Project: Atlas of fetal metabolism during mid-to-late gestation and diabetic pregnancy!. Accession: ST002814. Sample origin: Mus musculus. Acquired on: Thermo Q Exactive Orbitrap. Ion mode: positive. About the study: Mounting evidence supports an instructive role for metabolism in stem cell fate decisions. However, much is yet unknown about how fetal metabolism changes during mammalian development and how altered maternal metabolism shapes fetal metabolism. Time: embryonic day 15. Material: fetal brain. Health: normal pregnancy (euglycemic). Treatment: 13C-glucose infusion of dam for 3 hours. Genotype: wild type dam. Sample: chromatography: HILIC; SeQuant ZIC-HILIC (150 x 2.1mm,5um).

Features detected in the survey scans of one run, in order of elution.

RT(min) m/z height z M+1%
18.86 180.8774 1.1e4 - -
18.86 808.6605 1.1e4 - -
18.86 800.5886 1.1e4 - -
18.86 699.6668 1.1e4 - -
18.86 811.6134 1.1e4 - -
18.86 864.5910 1.0e4 - -
18.86 436.7238 1.0e4 - -
18.86 922.5933 1.0e4 - -
18.86 200.9206 9.8e3 - -
18.86 962.5463 9.8e3 - -
18.86 652.6921 9.7e3 1 65
18.86 302.8089 9.7e3 - -
18.86 784.6486 9.3e3 - -
18.86 664.6790 9.1e3 - -
18.86 764.6348 8.5e3 - -
18.86 791.6361 8.3e3 - -
18.86 447.3453 7.4e3 - -
18.86 802.6258 6.9e3 - -
18.86 568.7109 6.5e3 - -
18.86 903.5826 6.3e3 - -
18.91 438.7870 1.6e5 - -
18.91 476.7429 1.2e5 - -
18.91 180.8711 1.2e5 - -
18.91 288.0060 1.2e5 - -
18.91 316.7845 9.4e4 - -
18.91 638.6990 8.9e4 - -
18.91 538.7431 8.8e4 - -
18.91 277.0941 7.2e4 1 14
18.91 176.8669 6.1e4 - -
18.91 398.7687 5.9e4 - -
18.91 176.9369 5.8e4 - -
18.91 240.8731 5.6e4 - -
18.91 640.6973 5.3e4 1 31
18.91 660.6806 5.0e4 1 22
18.91 94.9543 4.6e4 - -
18.91 176.8109 4.1e4 - -
18.91 540.7413 4.0e4 - -
18.91 560.7250 3.9e4 1 25
18.91 676.6546 3.5e4 - -
18.91 760.6365 3.5e4 1 32
18.91 370.7528 3.4e4 - -
18.91 194.8766 3.3e4 - -
18.91 738.6542 3.3e4 - -
18.91 160.8785 3.1e4 - -
18.91 176.9029 2.9e4 - -
18.91 152.9199 2.9e4 - -
18.91 424.8109 2.8e4 - -
18.91 576.6987 2.8e4 - -
18.91 160.8940 2.6e4 - -
18.91 153.9575 2.3e4 - -
18.91 678.6532 2.3e4 1 30
18.91 776.6103 2.2e4 - -
18.91 94.9413 2.2e4 - -
18.91 176.8648 2.2e4 - -
18.91 160.8955 2.1e4 - -
18.91 416.7409 1.9e4 - -
18.91 290.0039 1.9e4 - -
18.91 216.9089 1.8e4 - -
18.91 578.6967 1.7e4 - -
18.91 89.0689 1.7e4 - -
18.91 273.0727 1.6e4 - -
18.91 742.6565 1.6e4 1 53
18.91 498.7246 1.5e4 - -
18.91 143.9265 1.4e4 - -
18.91 420.7507 1.4e4 - -
18.91 260.8983 1.4e4 - -
18.91 798.5922 1.4e4 - -
18.91 342.8266 1.4e4 - -
18.91 778.6088 1.3e4 - -
18.91 178.8650 1.3e4 - -
18.91 176.8585 1.3e4 - -
18.91 582.7063 1.3e4 - -
18.91 176.8433 1.3e4 - -
18.91 178.8471 1.2e4 - -
18.91 380.7827 1.2e4 - -
18.91 669.6657 1.1e4 - -
18.91 250.0081 1.1e4 - -
18.91 250.1556 1.1e4 - -
18.91 878.5645 1.1e4 - -
18.91 236.8373 1.1e4 - -
18.91 960.5486 1.0e4 - -
18.91 546.7491 1.0e4 - -
18.91 159.9584 9.7e3 - -
18.91 138.9629 9.4e3 - -
18.91 154.9176 9.3e3 - -
18.91 753.6478 9.2e3 - -
18.91 711.6573 8.9e3 - -
18.91 280.8435 8.4e3 - -
18.97 176.9000 6.2e4 - -
18.97 176.8488 6.1e4 - -
18.97 176.8687 5.2e4 - -
18.97 176.9390 4.4e4 - -
18.97 94.9397 4.2e4 - -
18.97 94.9060 4.0e4 - -
18.97 94.9196 4.0e4 - -
18.97 137.9800 3.4e4 - -
18.97 822.6371 2.4e4 - -
18.97 860.5933 2.3e4 1 31
18.97 740.6530 2.3e4 - -
18.97 94.9208 2.2e4 - -
18.97 157.9793 1.9e4 - -
18.97 178.8983 1.3e4 - -
18.97 684.6926 1.2e4 - -
18.97 174.8955 1.2e4 - -
18.97 178.9366 1.2e4 - -
18.97 610.7024 1.2e4 - -
18.97 600.7104 1.1e4 - -
18.97 876.5650 1.1e4 - -
18.97 176.8626 1.1e4 - -
18.97 700.6660 1.1e4 - -
18.97 250.0919 1.1e4 - -
18.97 698.6355 1.0e4 - -
18.97 898.5479 1.0e4 - -
18.97 718.6450 9.0e3 - -
18.97 733.6710 9.0e3 - -
18.97 882.5726 8.6e3 - -
18.97 228.8850 8.5e3 - -
18.97 614.6540 8.4e3 - -
18.97 569.7107 8.1e3 - -
18.97 799.6236 8.1e3 - -
18.97 351.1305 7.8e3 - -
18.97 133.9793 7.6e3 - -
18.97 803.6263 7.3e3 - -
18.97 174.9172 7.3e3 - -
18.97 580.6985 6.5e3 - -
19.03 198.9224 5.9e4 - -
19.03 94.9336 1.7e4 - -
19.03 692.6798 1.3e4 - -
19.03 840.6105 1.2e4 1 84
19.03 750.6434 9.0e3 - -
19.03 826.6368 6.0e3 - -
19.08 250.0367 8.1e3 - -
19.14 136.0755 5.7e3 - -
19.20 212.1261 2.7e4 - -
19.20 279.0923 8.3e3 - -
19.20 611.7015 8.1e3 - -
19.26 212.0600 3.2e4 - -
19.32 418.7548 1.0e4 - -
19.32 101.0712 4.8e3 - -
19.38 249.9468 8.8e3 - -
19.38 250.0945 7.5e3 - -
19.38 118.0501 7.0e3 - -
19.38 212.1200 6.3e3 - -
19.38 84.0813 4.8e3 - -
19.44 212.0101 2.7e4 - -
19.44 387.9619 6.8e3 - -
19.49 118.1205 7.4e3 - -
19.55 336.8096 1.9e4 - -
19.55 212.0731 9.6e3 - -
19.55 236.8629 7.9e3 - -
19.55 536.6671 6.0e3 - -
19.61 290.8312 1.2e4 - -
19.61 454.7232 7.9e3 - -
19.61 374.7746 5.3e3 - -
19.61 280.8435 5.3e3 - -
19.61 402.7812 5.2e3 - -
19.67 234.8647 1.8e4 - -
19.67 332.7877 1.1e4 - -
19.67 332.8410 1.1e4 - -
19.67 372.7772 9.7e3 - -
19.67 438.7490 8.8e3 - -
19.67 520.6927 6.4e3 - -
19.67 292.8294 5.5e3 - -
19.67 496.7326 4.6e3 - -
19.72 250.8428 2.1e4 - -
19.72 320.8359 1.1e4 - -
19.72 212.8514 1.1e4 - -
19.72 294.8852 6.4e3 - -
19.72 252.8404 5.7e3 - -
19.72 206.1022 4.5e3 - -
19.72 334.7865 4.4e3 - -
19.78 274.8576 1.5e4 - -
19.78 410.8185 1.2e4 - -
19.78 250.8961 1.2e4 - -
19.78 356.8028 1.0e4 - -
19.78 422.7748 7.1e3 - -
19.78 398.8138 5.5e3 - -
19.78 282.8801 4.8e3 - -
19.78 212.9115 4.4e3 - -
19.83 212.0587 4.4e4 - -
19.83 218.8911 2.5e4 - -
19.83 238.8906 1.7e4 - -
19.83 316.8145 1.3e4 - -
19.83 372.8625 9.8e3 - -
19.83 316.8674 8.9e3 - -
19.83 244.8829 8.6e3 - -
19.83 244.9247 6.8e3 - -
19.83 235.9024 6.5e3 - -
19.83 428.8212 6.2e3 - -
19.83 134.0809 5.1e3 - -
19.83 492.7658 4.8e3 - -
19.90 234.8694 2.3e4 - -
19.90 266.8650 2.3e4 - -
19.90 211.9568 1.5e4 - -
19.90 394.8451 1.3e4 - -
19.90 300.8406 1.2e4 - -
19.90 258.8837 1.2e4 - -
19.90 328.8647 1.1e4 - -
19.90 196.8779 9.6e3 - -
19.90 235.9564 9.5e3 - -
19.90 290.9171 9.2e3 - -
19.90 212.9406 8.3e3 - -
19.90 220.8892 7.6e3 - -
19.90 328.8730 7.5e3 - -
19.90 200.9350 6.9e3 - -
19.90 278.9115 6.9e3 - -
19.90 406.8502 6.0e3 - -
19.96 144.9273 2.2e5 - -
19.96 142.0263 3.4e4 - -
19.96 289.9333 2.0e4 - -
19.96 136.9461 2.0e4 - -
19.96 234.9222 1.1e4 - -
19.96 222.9169 1.0e4 - -
19.96 454.8120 9.2e3 - -
19.96 228.0063 7.1e3 - -
19.96 218.0418 5.8e3 - -
19.96 350.8471 5.7e3 - -
19.96 322.9018 5.2e3 - -
19.96 100.0396 3.7e3 - -
20.01 209.0685 7.6e4 1 8
20.01 184.9197 5.1e4 - -
20.01 202.9176 2.7e4 - -
20.01 178.9027 2.2e4 - -
20.01 272.0323 1.8e4 - -
20.01 312.8993 1.3e4 - -
20.01 219.9290 1.3e4 - -
20.01 356.8889 1.2e4 - -
20.01 390.8763 1.1e4 - -
20.01 158.9217 1.1e4 - -
20.01 367.9104 1.0e4 - -
20.01 180.9038 9.3e3 - -
20.01 204.9152 6.2e3 - -
20.01 308.8817 6.2e3 - -
20.01 228.9095 5.4e3 - -
20.01 266.9065 5.0e3 - -
20.01 186.9179 4.8e3 - -
20.01 118.0820 4.3e3 - -
20.08 218.8953 2.7e4 - -
20.08 242.9098 1.2e4 - -
20.08 438.8380 1.1e4 - -
20.08 378.8727 9.5e3 - -
20.08 312.8909 7.0e3 - -
20.08 313.9330 5.6e3 - -
20.08 394.8736 5.0e3 - -
20.08 152.9235 4.8e3 - -
20.08 391.9100 3.6e3 - -
20.13 212.1314 3.2e4 - -
20.13 250.8911 1.1e4 - -
20.13 434.8667 1.0e4 - -
20.13 284.8666 9.3e3 - -
20.13 212.0486 8.8e3 - -
20.13 73.0654 3.9e3 - -
20.19 212.0748 8.4e3 - -
20.19 228.9502 8.2e3 - -
20.25 171.0880 4.8e3 - -
20.25 150.0265 4.1e3 - -
20.25 189.1482 4.0e3 - -
20.25 226.0972 4.0e3 - -
20.25 151.0863 3.9e3 - -
20.31 169.0857 4.7e3 - -
20.31 250.9328 3.9e3 - -
20.37 212.0630 4.1e4 - -
20.37 124.0411 8.0e3 - -
20.37 240.0476 7.6e3 - -
20.37 122.9698 5.4e3 - -
20.43 234.9173 9.6e3 - -
20.43 191.0272 4.5e3 - -
20.43 232.1177 4.2e3 - -
20.49 212.1277 5.0e4 - -
20.49 145.0186 2.3e4 - -
20.49 171.1720 5.9e3 - -
20.49 292.9074 5.0e3 - -
20.49 180.9638 4.7e3 - -
20.49 104.0990 4.3e3 - -
20.49 204.1595 4.2e3 - -
20.49 200.1641 4.0e3 - -
20.49 253.1469 3.8e3 - -
20.55 278.9273 4.4e3 - -
20.61 142.9479 2.1e4 - -
20.61 362.8968 8.6e3 - -
20.61 184.9610 6.4e3 - -
20.61 296.9172 5.3e3 - -
20.61 89.0714 5.0e3 - -
20.61 274.9355 4.7e3 - -
20.67 316.9904 4.9e3 - -
20.67 187.0961 4.8e3 - -
20.67 288.1949 4.4e3 - -
20.72 140.9713 2.1e4 - -
20.72 120.0236 1.6e4 - -
20.72 164.9298 1.2e4 - -
20.72 186.0451 5.0e3 - -
20.72 179.0102 4.5e3 - -
20.78 422.8630 9.0e3 - -
20.78 118.0525 6.2e3 - -
20.78 271.2261 4.1e3 - -
20.78 271.0897 4.0e3 - -
20.78 199.0140 4.0e3 - -
20.90 198.9614 5.2e3 - -
20.96 144.0427 6.8e3 - -
21.02 218.9481 1.8e4 - -
21.02 300.9223 1.3e4 - -
21.02 212.0722 1.1e4 - -
21.02 384.9044 7.3e3 - -
21.02 124.0038 5.2e3 - -
21.02 370.2326 4.9e3 - -
21.02 300.2009 4.4e3 - -
21.02 216.1227 4.0e3 - -
21.07 432.8860 4.1e3 - -
21.07 379.8988 3.9e3 - -
21.14 212.0643 2.8e4 - -
21.14 212.1202 8.1e3 - -
21.14 256.9828 7.1e3 - -
21.14 223.9538 4.9e3 - -
21.14 112.0759 4.7e3 - -
21.14 201.9725 4.1e3 - -
21.14 260.9115 3.8e3 - -
21.19 359.9210 8.9e3 - -
21.19 321.9120 5.6e3 - -
21.19 458.8846 5.4e3 - -
21.19 360.9014 4.9e3 - -
21.19 281.9699 4.8e3 - -
21.19 440.8741 4.3e3 - -
21.19 471.8821 4.3e3 - -
21.19 352.9200 4.2e3 - -
21.19 161.0499 4.1e3 - -
21.19 112.0507 4.0e3 - -
21.25 294.0244 9.3e3 - -
21.25 102.0132 8.7e3 - -
21.25 174.0131 6.9e3 - -
21.25 106.9718 6.2e3 - -
21.25 275.9774 5.3e3 - -
21.25 335.9060 4.4e3 - -
21.31 351.9364 4.2e4 - -
21.31 195.9826 3.3e4 - -
21.31 198.0007 3.3e4 - -
21.31 297.9593 3.0e4 - -
21.31 418.8920 2.4e4 - -
21.31 142.0054 2.0e4 - -
21.31 538.8383 7.1e3 - -
21.31 450.0095 6.5e3 - -
21.31 203.9934 5.9e3 - -
21.31 306.9276 5.4e3 - -
21.31 299.9556 5.2e3 - -
21.31 251.9929 4.8e3 - -
21.31 415.9146 4.7e3 - -
21.31 123.0071 4.5e3 - -
21.31 382.1992 4.2e3 - -
21.31 462.8814 3.9e3 - -
21.31 221.0737 3.8e3 - -
21.37 197.0166 8.4e4 - -
21.37 374.9023 2.6e4 - -
21.37 296.9253 2.3e4 - -
21.37 274.9432 1.8e4 - -
21.37 340.9148 1.8e4 - -
21.37 165.0672 1.3e4 - -
21.37 406.8864 8.3e3 - -
21.37 206.9434 7.4e3 - -
21.37 280.9831 5.6e3 - -
21.37 423.1816 4.0e3 - -
21.37 226.0969 3.9e3 - -
21.42 273.9594 6.5e4 - -
21.42 212.0603 5.7e4 - -
21.42 262.9373 7.4e3 - -
21.42 191.0272 4.8e3 - -
21.42 223.9795 4.6e3 - -
21.42 226.1071 4.0e3 - -
21.42 140.9588 3.9e3 - -
21.42 104.0592 3.8e3 - -
21.42 206.1386 3.6e3 - -
21.48 212.1030 4.2e4 - -
21.48 219.9824 3.1e4 - -
21.48 251.9775 2.5e4 - -
21.48 216.0476 1.3e4 - -
21.48 156.0024 1.1e4 - -
21.48 222.9459 8.5e3 - -
21.48 337.9396 7.6e3 - -
21.48 419.8915 5.0e3 - -
21.48 250.9327 4.3e3 - -
21.48 263.9600 4.1e3 - -
21.48 205.1180 4.0e3 - -
21.54 220.9248 5.8e3 - -
21.54 118.1003 5.4e3 - -
21.54 271.0896 4.1e3 - -
21.54 116.1071 4.0e3 - -
21.54 175.1074 3.9e3 - -
21.54 139.0752 3.8e3 - -
21.60 164.0244 5.9e3 - -
21.60 468.2423 4.7e3 - -
21.60 96.0239 4.3e3 - -
21.60 260.9426 4.2e3 - -
21.60 334.9602 4.1e3 - -
21.65 257.9668 6.8e3 - -
21.65 312.9993 3.8e3 - -
21.71 212.1307 4.5e4 - -
21.71 199.9957 1.5e4 - -
21.71 198.0164 4.5e3 - -
21.77 257.1528 4.7e4 - -
21.77 274.9933 2.9e4 - -
21.77 178.9684 1.2e4 - -
21.77 180.0025 6.7e3 - -
